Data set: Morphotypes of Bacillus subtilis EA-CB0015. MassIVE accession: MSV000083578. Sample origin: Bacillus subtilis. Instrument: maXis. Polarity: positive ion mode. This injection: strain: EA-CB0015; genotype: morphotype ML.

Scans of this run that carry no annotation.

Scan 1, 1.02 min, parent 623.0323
peak_list = [(206.9695, 111), (212.9185, 105), (269.9423, 94), (289.9500, 202), (291.9396, 115), (331.9524, 225), (336.9468, 103), (352.9442, 88), (353.9580, 148), (354.9303, 109), (373.9568, 100), (393.9730, 411), (411.9845, 97), (413.9735, 406), (415.9765, 242), (455.9806, 225), (475.9945, 331), (477.9871, 648), (540.0110, 908), (558.0139, 442), (559.0037, 112), (623.0356, 1000)]

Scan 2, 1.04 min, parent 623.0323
peak_list = [(269.9371, 48), (287.9471, 39), (289.9404, 58), (290.9261, 48), (291.9406, 60), (311.9447, 46), (331.9539, 135), (351.9581, 74), (353.9546, 54), (393.9702, 244), (395.9654, 45), (413.9758, 160), (415.9716, 142), (455.9856, 215), (457.9818, 76), (475.9926, 254), (477.9895, 401), (478.9946, 52), (540.0055, 1000), (541.0076, 116), (558.0174, 332), (623.0334, 972)]

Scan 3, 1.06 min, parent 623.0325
peak_list = [(269.9388, 54), (287.9476, 47), (289.9423, 65), (291.9390, 55), (331.9542, 119), (351.9599, 88), (353.9565, 43), (373.9649, 47), (393.9695, 264), (395.9663, 50), (413.9764, 148), (415.9726, 143), (455.9880, 203), (457.9823, 68), (475.9934, 263), (477.9887, 402), (478.9909, 59), (540.0060, 1000), (541.0084, 115), (558.0162, 353), (559.0208, 48), (623.0323, 935)]

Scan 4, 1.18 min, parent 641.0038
peak_list = [(110.0715, 56), (138.9867, 58), (155.0784, 63), (204.1556, 84), (215.9680, 58), (244.1286, 67), (262.1510, 66), (266.1486, 62), (339.0010, 56), (445.0256, 66), (468.9537, 62), (499.9811, 89), (522.0029, 59), (530.1920, 59), (582.0034, 71), (601.9523, 127), (602.0230, 1000), (603.0220, 78), (612.0634, 53), (622.0176, 72)]

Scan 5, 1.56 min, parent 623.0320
peak_list = [(269.9379, 47), (289.9429, 80), (291.9365, 40), (329.9576, 47), (331.9531, 126), (333.9489, 40), (351.9601, 86), (353.9554, 48), (373.9621, 45), (393.9695, 248), (413.9756, 146), (415.9728, 131), (455.9875, 195), (457.9827, 65), (475.9921, 233), (477.9899, 389), (478.9811, 40), (540.0054, 1000), (541.0084, 130), (558.0173, 323), (559.0212, 42), (623.0317, 880)]

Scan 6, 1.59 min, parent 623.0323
peak_list = [(287.9457, 39), (289.9435, 72), (290.9269, 50), (291.9377, 42), (329.9559, 45), (331.9541, 120), (351.9593, 99), (353.9568, 52), (373.9619, 50), (393.9699, 252), (413.9774, 125), (415.9734, 130), (455.9893, 218), (457.9824, 77), (475.9929, 237), (477.9887, 372), (478.9902, 51), (540.0052, 1000), (541.0071, 108), (558.0165, 337), (559.0214, 39), (623.0314, 873)]

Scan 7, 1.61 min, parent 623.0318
peak_list = [(269.9377, 45), (287.9473, 44), (289.9427, 71), (290.9284, 52), (291.9390, 47), (331.9535, 137), (333.9495, 52), (351.9603, 93), (353.9531, 54), (373.9633, 47), (393.9699, 235), (413.9767, 161), (415.9721, 155), (455.9862, 224), (457.9821, 74), (475.9935, 229), (477.9883, 423), (478.9897, 52), (540.0061, 1000), (541.0115, 103), (558.0160, 335), (623.0323, 922)]

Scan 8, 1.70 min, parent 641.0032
peak_list = [(130.0900, 54), (210.0129, 57), (252.0771, 57), (289.9907, 52), (310.0892, 51), (332.9394, 55), (338.8540, 53), (357.0894, 61), (456.9810, 53), (474.9913, 58), (514.1559, 57), (517.9984, 113), (520.0021, 70), (539.9976, 68), (582.0189, 57), (595.3060, 52), (602.0234, 1000), (603.0273, 171), (604.0237, 63)]

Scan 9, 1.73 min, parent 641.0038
peak_list = [(282.1013, 56), (311.9541, 69), (326.9492, 63), (340.1597, 57), (397.2178, 66), (405.2055, 62), (457.9907, 61), (517.9946, 115), (539.0106, 91), (540.0024, 64), (583.2558, 55), (593.0043, 58), (598.0684, 52), (602.0217, 1000), (603.0323, 121), (617.9857, 52), (622.0322, 62), (638.0050, 55)]

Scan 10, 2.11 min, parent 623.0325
peak_list = [(287.9458, 47), (289.9434, 72), (290.9265, 48), (291.9389, 39), (311.9445, 38), (331.9523, 119), (351.9579, 80), (353.9531, 45), (373.9640, 38), (393.9691, 226), (395.9617, 46), (413.9759, 155), (415.9719, 127), (455.9857, 210), (457.9801, 61), (475.9923, 200), (477.9875, 409), (478.9855, 55), (540.0062, 1000), (541.0095, 122), (558.0167, 348), (623.0314, 826)]

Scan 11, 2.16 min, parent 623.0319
peak_list = [(245.9357, 41), (269.9385, 50), (287.9482, 46), (289.9442, 77), (290.9270, 44), (291.9377, 41), (331.9538, 129), (351.9588, 85), (353.9546, 52), (373.9632, 41), (393.9699, 249), (413.9761, 141), (415.9713, 154), (455.9873, 215), (457.9821, 66), (475.9927, 228), (477.9893, 375), (478.9861, 49), (540.0059, 1000), (541.0087, 126), (558.0159, 323), (623.0322, 844)]

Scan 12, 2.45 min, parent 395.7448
peak_list = [(129.1020, 209), (130.0840, 149), (141.1017, 338), (147.1134, 227), (169.0969, 757), (170.1046, 137), (183.1488, 296), (187.1451, 157), (211.1398, 127), (213.1296, 132), (225.1717, 115), (226.1172, 108), (226.1555, 145), (227.1514, 108), (229.1555, 266), (244.1644, 1000), (245.1674, 153), (266.1493, 345), (315.2083, 124), (326.2072, 182), (337.1915, 130), (338.1889, 98)]

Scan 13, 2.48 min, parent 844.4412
peak_list = [(147.1179, 137), (211.1443, 78), (225.1247, 80), (227.1009, 235), (230.1177, 101), (240.1386, 72), (258.1337, 83), (258.1540, 93), (275.1734, 165), (310.1382, 86), (315.1597, 73), (328.1487, 242), (340.1844, 115), (345.1731, 87), (376.2216, 351), (438.1921, 73), (439.1995, 106), (456.2068, 109), (584.3000, 73), (602.3157, 509), (603.3177, 237), (844.4415, 1000)]

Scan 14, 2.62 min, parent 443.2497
peak_list = [(110.0691, 96), (120.0687, 73), (129.1022, 271), (156.1385, 122), (159.0958, 108), (166.0891, 81), (171.1557, 72), (183.1497, 75), (185.0918, 127), (187.1093, 113), (188.0712, 90), (197.1022, 69), (210.1253, 79), (213.0859, 221), (214.1137, 77), (215.1362, 81), (217.1167, 89), (229.1547, 1000), (230.1594, 82), (298.1679, 83), (309.1539, 76), (423.2070, 89)]

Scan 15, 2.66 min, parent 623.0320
peak_list = [(125.9908, 40), (269.9366, 46), (289.9424, 81), (290.9280, 54), (291.9368, 44), (331.9546, 127), (333.9492, 44), (351.9604, 98), (353.9570, 44), (373.9640, 51), (393.9695, 241), (395.9669, 53), (413.9768, 158), (415.9711, 152), (455.9873, 205), (457.9800, 61), (475.9939, 213), (477.9886, 400), (540.0049, 1000), (541.0081, 131), (558.0173, 345), (623.0324, 894)]

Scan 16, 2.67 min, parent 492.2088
peak_list = [(110.0769, 105), (120.0814, 94), (141.1024, 128), (155.0820, 96), (158.0958, 136), (172.0808, 112), (176.1000, 83), (181.1037, 87), (184.0700, 182), (185.0942, 108), (185.1168, 97), (187.1392, 106), (202.0812, 111), (203.1010, 91), (211.1440, 112), (213.1188, 128), (217.1308, 85), (230.0760, 136), (257.1357, 94), (263.1346, 1000), (380.1517, 84), (490.2124, 84)]

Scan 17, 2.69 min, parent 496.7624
peak_list = [(110.0727, 212), (129.1037, 55), (167.0926, 49), (183.1497, 1000), (184.1524, 142), (185.1634, 72), (187.0719, 57), (195.0892, 55), (211.1440, 368), (215.1394, 145), (224.1136, 103), (226.1575, 75), (234.0992, 73), (252.1105, 197), (267.1132, 79), (323.1809, 203), (324.1340, 55), (351.1786, 128), (381.1514, 140), (438.1751, 65), (480.2230, 85), (481.2305, 84)]

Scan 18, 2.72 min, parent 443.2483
peak_list = [(110.0723, 48), (120.0807, 86), (127.0695, 53), (129.1023, 80), (143.1130, 51), (152.0752, 54), (156.1385, 194), (164.1079, 108), (166.0858, 58), (169.0983, 91), (169.1394, 52), (183.1517, 87), (185.0906, 210), (187.1075, 104), (196.0570, 63), (197.0911, 51), (212.1300, 70), (213.0854, 93), (215.1015, 63), (229.1536, 1000), (230.1517, 88), (251.1532, 53)]

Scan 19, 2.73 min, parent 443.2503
peak_list = [(110.0708, 201), (116.0714, 151), (129.1026, 245), (156.1385, 374), (169.0910, 161), (183.1507, 203), (185.0933, 215), (186.1247, 136), (187.1128, 164), (195.1045, 102), (211.1445, 110), (213.0832, 124), (214.1185, 205), (215.1405, 173), (223.1543, 109), (226.1164, 134), (227.1011, 144), (229.1545, 1000), (230.1595, 109), (244.1665, 111), (267.1336, 110), (281.1254, 95)]

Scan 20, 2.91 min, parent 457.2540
peak_list = [(98.0550, 129), (112.0751, 127), (129.1015, 207), (140.0706, 190), (147.1152, 128), (183.1123, 205), (183.1510, 164), (185.1668, 132), (197.1293, 144), (199.1425, 139), (201.1210, 289), (211.1436, 185), (213.0872, 166), (215.1379, 166), (229.1551, 1000), (245.1107, 135), (247.1176, 159), (255.1673, 157), (263.1409, 999), (264.1465, 299), (344.1685, 189), (360.1935, 392)]

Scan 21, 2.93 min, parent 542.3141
peak_list = [(129.1021, 132), (143.1184, 1000), (159.0784, 157), (169.1338, 202), (171.1124, 288), (197.1028, 167), (197.1292, 211), (197.1645, 339), (212.1384, 156), (215.1395, 121), (228.1316, 244), (229.1562, 303), (240.1290, 128), (254.1475, 183), (297.1554, 123), (311.1696, 543), (315.1679, 210), (329.1852, 279), (382.2435, 171), (393.2233, 170), (410.2499, 261), (460.2516, 188)]

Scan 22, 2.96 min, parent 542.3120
peak_list = [(143.1182, 1000), (169.1347, 219), (171.1120, 522), (197.1000, 132), (197.1295, 213), (197.1652, 204), (198.1693, 102), (228.1360, 196), (229.1528, 135), (240.1336, 187), (254.1519, 98), (284.1602, 103), (301.1938, 107), (311.1719, 432), (312.1668, 107), (315.1671, 102), (329.1820, 102), (382.2458, 159), (383.2225, 117), (393.2216, 179), (410.2446, 243), (460.2488, 138)]

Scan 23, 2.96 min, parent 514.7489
peak_list = [(102.0550, 152), (129.1028, 265), (141.1043, 275), (143.1176, 197), (155.0817, 164), (171.1200, 125), (173.0913, 156), (183.1496, 121), (186.1273, 244), (197.1300, 184), (199.0709, 118), (203.1032, 134), (211.1081, 1000), (213.0888, 135), (213.1222, 131), (215.1351, 206), (229.1580, 328), (233.0931, 125), (244.0903, 152), (268.1262, 223), (297.1477, 282), (302.1494, 218)]

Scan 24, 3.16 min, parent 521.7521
peak_list = [(130.0639, 260), (133.0598, 249), (136.0760, 198), (159.0945, 283), (169.0973, 264), (185.0564, 156), (195.1157, 159), (203.0690, 385), (214.0806, 139), (220.0914, 199), (229.1556, 147), (233.1291, 250), (244.1116, 141), (256.1478, 346), (261.1250, 253), (263.1400, 319), (283.1411, 1000), (284.1424, 235), (326.2081, 249), (360.1898, 237), (396.2234, 190), (465.2746, 178)]

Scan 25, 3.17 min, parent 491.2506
peak_list = [(102.0574, 56), (120.0821, 129), (136.0753, 65), (157.1373, 78), (166.0845, 73), (182.0629, 91), (183.1153, 59), (183.1504, 103), (185.0549, 54), (185.0902, 209), (188.0651, 57), (197.1127, 68), (199.1035, 55), (213.0847, 57), (215.1386, 79), (228.0667, 55), (229.1572, 62), (254.1533, 57), (263.1385, 1000), (264.1389, 86), (290.1465, 53), (357.1534, 66)]

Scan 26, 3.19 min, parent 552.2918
peak_list = [(120.0806, 639), (147.1114, 197), (169.1012, 149), (183.1504, 224), (186.1216, 242), (187.1072, 317), (204.1350, 560), (215.1032, 354), (217.0964, 184), (235.1082, 230), (245.0959, 152), (262.1197, 464), (263.1010, 158), (319.1595, 829), (320.1664, 160), (326.1752, 308), (377.1464, 149), (414.2284, 107), (432.2458, 128), (476.2129, 180), (529.2982, 1000), (530.3014, 262)]

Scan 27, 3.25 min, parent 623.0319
peak_list = [(125.9924, 46), (283.1393, 54), (287.9475, 51), (289.9420, 75), (290.9263, 49), (329.9567, 46), (331.9537, 166), (333.9520, 49), (351.9598, 126), (353.9572, 56), (393.9707, 278), (413.9760, 180), (415.9729, 134), (455.9879, 212), (457.9831, 65), (475.9930, 243), (477.9895, 412), (478.9886, 57), (540.0070, 1000), (541.0074, 125), (558.0162, 372), (623.0330, 933)]

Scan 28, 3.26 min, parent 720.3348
peak_list = [(145.0593, 89), (157.0602, 93), (159.0893, 117), (175.0719, 128), (193.0825, 170), (214.0845, 135), (232.0960, 226), (250.1019, 93), (256.1445, 335), (257.1506, 86), (284.1383, 531), (285.1444, 94), (341.1618, 265), (428.1892, 275), (512.2023, 147), (513.2207, 86), (515.2250, 183), (533.2331, 1000), (534.2377, 280), (622.0327, 94), (646.3173, 114), (680.2986, 131)]

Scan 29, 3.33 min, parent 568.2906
peak_list = [(156.1382, 83), (157.1040, 57), (171.0895, 43), (171.1110, 45), (224.1222, 76), (227.0939, 60), (229.1005, 48), (229.1538, 1000), (230.1517, 109), (231.1647, 72), (236.0782, 43), (245.1200, 53), (264.1398, 44), (358.1992, 52), (367.2276, 43), (412.1957, 43), (453.2812, 43), (486.2326, 44), (493.8193, 46), (512.2162, 156), (513.2176, 64), (566.4191, 58)]

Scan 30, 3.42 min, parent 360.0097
peak_list = [(110.0513, 341), (141.1064, 416), (186.0940, 332), (187.0723, 322), (195.1224, 357), (198.8867, 327), (209.1015, 327), (209.1669, 406), (212.8575, 327), (228.0953, 589), (229.1486, 361), (237.1433, 1000), (246.1434, 832), (279.8989, 327), (285.6875, 361), (287.1514, 351), (291.1615, 371), (293.6826, 549), (294.1856, 560), (301.1578, 426), (350.2319, 520), (350.7301, 332)]

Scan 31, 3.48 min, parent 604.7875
peak_list = [(183.1165, 50), (188.0688, 82), (205.1011, 124), (211.1450, 44), (229.1358, 51), (245.1210, 44), (263.1356, 74), (277.1498, 60), (283.1392, 105), (284.1369, 79), (302.1497, 1000), (303.1559, 199), (304.1528, 73), (309.0997, 51), (321.1442, 49), (351.1808, 65), (397.1840, 76), (415.2378, 57), (416.7689, 47), (420.0338, 49), (512.2183, 74), (513.2134, 53)]

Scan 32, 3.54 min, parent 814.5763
peak_list = [(115.0855, 5), (213.1256, 7), (644.0126, 5), (795.6022, 5), (814.5808, 1000)]

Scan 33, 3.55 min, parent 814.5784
peak_list = [(134.0252, 6), (195.1021, 6), (211.1031, 6), (300.1210, 7), (560.2619, 6), (622.0137, 7), (732.3707, 5), (814.5784, 1000)]

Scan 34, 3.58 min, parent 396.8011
peak_list = [(97.0585, 67), (113.1057, 124), (114.0917, 1000), (133.9705, 81), (156.0768, 71), (159.0755, 94), (170.0507, 70), (208.1880, 72), (209.1631, 341), (210.1498, 67), (211.1496, 89), (223.1413, 74), (226.1897, 134), (227.1761, 172), (228.1600, 118), (243.9907, 70), (256.1404, 71), (322.2487, 184), (338.1423, 80), (339.2816, 90), (380.1789, 190), (387.7889, 73)]

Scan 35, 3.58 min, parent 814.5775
peak_list = [(232.9685, 50), (233.1198, 56), (236.1371, 49), (275.0920, 53), (279.1145, 60), (485.2726, 63), (498.1391, 53), (535.3475, 48), (578.5563, 55), (602.3097, 51), (706.8036, 69), (814.5777, 1000)]

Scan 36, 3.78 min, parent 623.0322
peak_list = [(269.9377, 42), (287.9472, 58), (289.9399, 82), (290.9289, 43), (291.9378, 61), (329.9588, 42), (331.9534, 136), (351.9595, 89), (353.9540, 44), (373.9648, 46), (393.9695, 263), (413.9767, 160), (415.9721, 167), (455.9872, 232), (457.9802, 80), (475.9932, 226), (477.9902, 415), (540.0054, 1000), (541.0100, 108), (558.0170, 330), (559.0218, 40), (623.0315, 939)]

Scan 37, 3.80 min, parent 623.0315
peak_list = [(269.9370, 45), (287.9478, 52), (289.9433, 80), (290.9276, 45), (291.9379, 45), (311.9453, 50), (331.9542, 142), (351.9616, 84), (353.9559, 50), (373.9646, 48), (393.9709, 221), (413.9774, 130), (415.9726, 152), (455.9867, 220), (457.9817, 71), (475.9936, 239), (477.9902, 414), (540.0067, 1000), (541.0085, 108), (558.0155, 328), (559.0188, 48), (623.0316, 817)]

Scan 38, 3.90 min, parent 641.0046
peak_list = [(289.9236, 71), (301.1569, 88), (310.9867, 83), (312.1937, 58), (315.1582, 65), (317.9589, 58), (346.9292, 59), (352.0172, 63), (457.9768, 68), (495.9567, 69), (499.1951, 68), (540.0062, 66), (541.0148, 67), (582.0264, 91), (583.2701, 89), (601.8544, 63), (601.9275, 63), (602.0221, 1000), (602.9808, 59), (603.0226, 107), (603.9980, 68), (641.0120, 191)]

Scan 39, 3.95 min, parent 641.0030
peak_list = [(175.0278, 74), (207.1040, 72), (213.9649, 59), (229.1201, 61), (311.0066, 76), (386.0130, 78), (393.1061, 102), (393.9682, 93), (413.4211, 66), (476.1704, 57), (490.9301, 77), (518.0247, 57), (519.3041, 60), (538.0253, 98), (540.0002, 64), (553.0541, 67), (561.8875, 62), (582.0112, 88), (602.0194, 1000), (603.0230, 171), (621.3909, 92), (641.0009, 83)]

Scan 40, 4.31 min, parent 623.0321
peak_list = [(269.9371, 66), (289.9422, 87), (290.9292, 57), (331.9540, 134), (333.9505, 45), (349.9646, 45), (351.9592, 93), (353.9543, 52), (373.9621, 55), (393.9692, 262), (413.9768, 135), (415.9720, 141), (455.9875, 196), (457.9798, 51), (475.9931, 230), (477.9891, 430), (478.9815, 47), (540.0062, 1000), (541.0082, 123), (558.0158, 360), (559.0153, 53), (623.0325, 921)]

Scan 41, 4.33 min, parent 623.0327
peak_list = [(269.9371, 48), (287.9474, 48), (289.9424, 73), (329.9568, 48), (331.9554, 105), (333.9476, 48), (351.9595, 92), (353.9558, 52), (373.9630, 49), (393.9714, 244), (395.9660, 59), (413.9764, 160), (415.9712, 141), (455.9878, 220), (457.9842, 67), (475.9932, 247), (477.9888, 396), (478.9880, 54), (540.0059, 1000), (541.0111, 124), (558.0176, 342), (623.0312, 823)]

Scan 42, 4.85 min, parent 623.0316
peak_list = [(269.9362, 60), (287.9488, 44), (289.9449, 89), (290.9274, 50), (331.9529, 110), (351.9588, 88), (353.9559, 71), (373.9659, 59), (393.9706, 250), (395.9668, 43), (413.9760, 167), (415.9711, 127), (455.9888, 205), (457.9832, 76), (475.9942, 220), (477.9897, 403), (478.9896, 55), (540.0062, 1000), (541.0105, 126), (558.0179, 349), (559.0178, 44), (623.0315, 881)]

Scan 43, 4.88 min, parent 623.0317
peak_list = [(269.9369, 50), (287.9471, 60), (289.9427, 87), (290.9281, 68), (291.9391, 49), (329.9580, 65), (331.9532, 141), (351.9583, 106), (353.9574, 57), (373.9644, 52), (393.9709, 222), (413.9760, 166), (415.9706, 159), (455.9868, 235), (457.9840, 65), (475.9922, 282), (477.9889, 425), (540.0052, 993), (541.0083, 111), (558.0162, 332), (559.0167, 56), (623.0323, 1000)]

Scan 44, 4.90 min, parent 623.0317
peak_list = [(125.9929, 46), (269.9370, 53), (287.9485, 44), (289.9438, 71), (290.9250, 56), (331.9528, 152), (351.9583, 95), (353.9545, 50), (373.9626, 56), (393.9702, 251), (395.9666, 54), (413.9766, 168), (415.9710, 147), (455.9861, 220), (457.9834, 66), (475.9931, 245), (477.9891, 415), (478.9844, 44), (540.0053, 1000), (541.0075, 112), (558.0175, 401), (623.0319, 898)]

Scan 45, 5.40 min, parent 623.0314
peak_list = [(269.9376, 57), (289.9423, 65), (290.9266, 58), (329.9601, 51), (331.9539, 152), (349.9638, 51), (351.9576, 95), (353.9545, 56), (393.9697, 236), (395.9686, 50), (413.9743, 170), (415.9721, 160), (455.9890, 198), (457.9835, 71), (475.9930, 227), (477.9897, 420), (478.9928, 49), (540.0057, 1000), (541.0078, 116), (558.0173, 321), (559.0220, 53), (623.0327, 855)]

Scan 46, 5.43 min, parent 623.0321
peak_list = [(247.9332, 41), (287.9453, 57), (289.9442, 87), (290.9251, 48), (291.9372, 42), (329.9561, 47), (331.9511, 129), (351.9584, 115), (353.9567, 49), (393.9716, 236), (395.9675, 48), (413.9782, 156), (415.9710, 141), (455.9869, 176), (457.9816, 84), (475.9944, 235), (477.9899, 430), (478.9871, 45), (540.0062, 1000), (541.0082, 130), (558.0176, 388), (623.0322, 903)]

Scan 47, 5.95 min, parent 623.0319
peak_list = [(269.9362, 52), (287.9469, 46), (289.9431, 94), (290.9278, 47), (329.9573, 49), (331.9534, 124), (351.9612, 99), (353.9543, 50), (373.9657, 47), (393.9691, 236), (395.9631, 57), (413.9762, 133), (415.9727, 155), (455.9873, 227), (457.9818, 68), (475.9921, 239), (477.9894, 369), (478.9911, 44), (540.0056, 1000), (541.0077, 106), (558.0163, 329), (623.0319, 856)]

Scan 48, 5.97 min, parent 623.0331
peak_list = [(287.9468, 50), (289.9429, 69), (290.9277, 46), (291.9431, 63), (331.9529, 121), (333.9502, 49), (351.9606, 113), (352.9449, 45), (353.9564, 56), (373.9623, 48), (393.9711, 241), (413.9767, 172), (415.9724, 140), (455.9873, 222), (457.9838, 56), (475.9948, 276), (477.9892, 405), (478.9889, 43), (540.0065, 1000), (541.0093, 106), (558.0168, 323), (623.0325, 917)]

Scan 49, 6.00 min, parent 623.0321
peak_list = [(125.9923, 46), (269.9351, 48), (287.9469, 51), (289.9442, 84), (290.9270, 65), (291.9368, 76), (331.9536, 146), (333.9473, 53), (351.9591, 99), (353.9567, 61), (373.9639, 52), (393.9700, 273), (413.9749, 183), (415.9723, 145), (455.9872, 220), (457.9807, 79), (475.9932, 269), (477.9896, 411), (540.0057, 1000), (541.0085, 141), (558.0156, 367), (623.0316, 807)]

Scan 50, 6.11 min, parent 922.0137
peak_list = [(196.9324, 26), (204.0790, 27), (220.9574, 29), (249.1033, 29), (267.1436, 34), (358.9171, 32), (575.2289, 36), (688.7894, 40), (922.0137, 1000)]

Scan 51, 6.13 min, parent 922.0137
peak_list = [(175.1201, 30), (228.9846, 30), (230.8497, 43), (258.8237, 47), (340.8679, 31), (341.9414, 32), (366.0745, 34), (375.9427, 32), (538.7553, 30), (711.0319, 44), (738.6707, 33), (824.9996, 36), (833.8985, 34), (922.0092, 1000)]

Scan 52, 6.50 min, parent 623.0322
peak_list = [(269.9379, 57), (274.9348, 44), (287.9444, 48), (289.9429, 75), (290.9288, 57), (291.9383, 50), (331.9522, 146), (351.9615, 105), (353.9559, 51), (393.9699, 299), (413.9762, 160), (415.9718, 134), (455.9878, 243), (457.9844, 99), (475.9935, 268), (477.9893, 459), (478.9892, 56), (540.0058, 1000), (541.0085, 151), (558.0165, 362), (559.0167, 45), (623.0323, 873)]

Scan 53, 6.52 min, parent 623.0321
peak_list = [(125.9928, 50), (289.9416, 87), (290.9277, 55), (291.9358, 52), (331.9523, 156), (351.9584, 121), (353.9554, 55), (373.9666, 60), (393.9708, 277), (395.9646, 66), (411.9784, 61), (413.9756, 180), (415.9715, 188), (455.9866, 242), (457.9861, 70), (475.9931, 296), (477.9899, 502), (478.9843, 57), (540.0058, 1000), (541.0067, 122), (558.0168, 357), (623.0329, 798)]

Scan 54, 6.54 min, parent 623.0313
peak_list = [(269.9372, 62), (289.9406, 73), (290.9256, 62), (311.9500, 42), (331.9512, 141), (333.9479, 46), (351.9584, 100), (353.9524, 50), (373.9640, 41), (393.9717, 234), (413.9767, 144), (415.9738, 128), (455.9863, 211), (457.9820, 65), (475.9930, 241), (477.9890, 407), (478.9913, 54), (540.0057, 1000), (541.0095, 100), (558.0164, 317), (559.0192, 43), (623.0314, 740)]

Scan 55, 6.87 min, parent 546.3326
peak_list = [(219.1326, 34), (258.0068, 27), (263.0466, 137), (301.1156, 34), (319.1089, 548), (319.2224, 32), (320.1168, 105), (321.1233, 60), (338.1299, 31), (375.1004, 56), (375.1705, 1000), (376.1767, 199), (377.1710, 34), (393.1808, 53), (431.1525, 33), (431.1937, 36), (431.2373, 163), (432.2110, 48), (432.2361, 50), (446.3319, 32), (487.3019, 62), (509.2794, 35)]

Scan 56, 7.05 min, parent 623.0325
peak_list = [(204.9732, 57), (269.9376, 66), (289.9417, 114), (290.9269, 86), (291.9427, 61), (331.9537, 152), (351.9584, 123), (353.9584, 66), (373.9613, 61), (393.9688, 298), (395.9655, 65), (413.9777, 195), (415.9706, 143), (455.9889, 269), (457.9866, 62), (475.9928, 272), (477.9897, 435), (478.9875, 71), (540.0063, 1000), (541.0083, 122), (558.0163, 406), (623.0330, 835)]

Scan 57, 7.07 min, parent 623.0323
peak_list = [(245.9365, 54), (269.9363, 50), (289.9455, 72), (290.9261, 50), (291.9373, 51), (331.9521, 130), (351.9588, 119), (352.9424, 52), (353.9561, 54), (373.9627, 60), (393.9693, 221), (395.9668, 52), (413.9776, 164), (415.9718, 184), (455.9856, 214), (457.9801, 81), (475.9925, 269), (477.9883, 416), (540.0062, 1000), (541.0109, 102), (558.0153, 333), (623.0308, 710)]

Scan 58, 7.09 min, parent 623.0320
peak_list = [(287.9460, 51), (289.9446, 77), (290.9253, 63), (291.9348, 55), (331.9538, 116), (333.9489, 62), (351.9582, 86), (353.9572, 46), (373.9643, 58), (393.9685, 265), (395.9656, 61), (413.9781, 154), (415.9704, 166), (455.9848, 172), (457.9810, 49), (475.9921, 234), (477.9894, 386), (478.9826, 46), (540.0062, 1000), (541.0074, 105), (558.0164, 360), (623.0335, 789)]

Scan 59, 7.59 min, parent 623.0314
peak_list = [(125.9917, 51), (269.9372, 50), (287.9469, 45), (289.9415, 82), (290.9283, 54), (291.9413, 76), (331.9524, 132), (351.9597, 98), (373.9651, 45), (393.9714, 261), (395.9659, 50), (413.9766, 157), (415.9701, 169), (455.9859, 212), (457.9809, 72), (475.9929, 252), (477.9897, 374), (478.9881, 55), (540.0060, 1000), (541.0069, 106), (558.0171, 307), (623.0317, 785)]

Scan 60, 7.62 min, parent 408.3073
peak_list = [(108.0417, 161), (122.0595, 58), (136.0744, 62), (150.0879, 277), (151.0575, 64), (164.1043, 198), (166.0833, 96), (178.1187, 489), (192.1245, 124), (206.1506, 321), (207.1529, 101), (229.9508, 51), (236.1600, 81), (250.1761, 1000), (251.1820, 199), (266.1732, 267)]
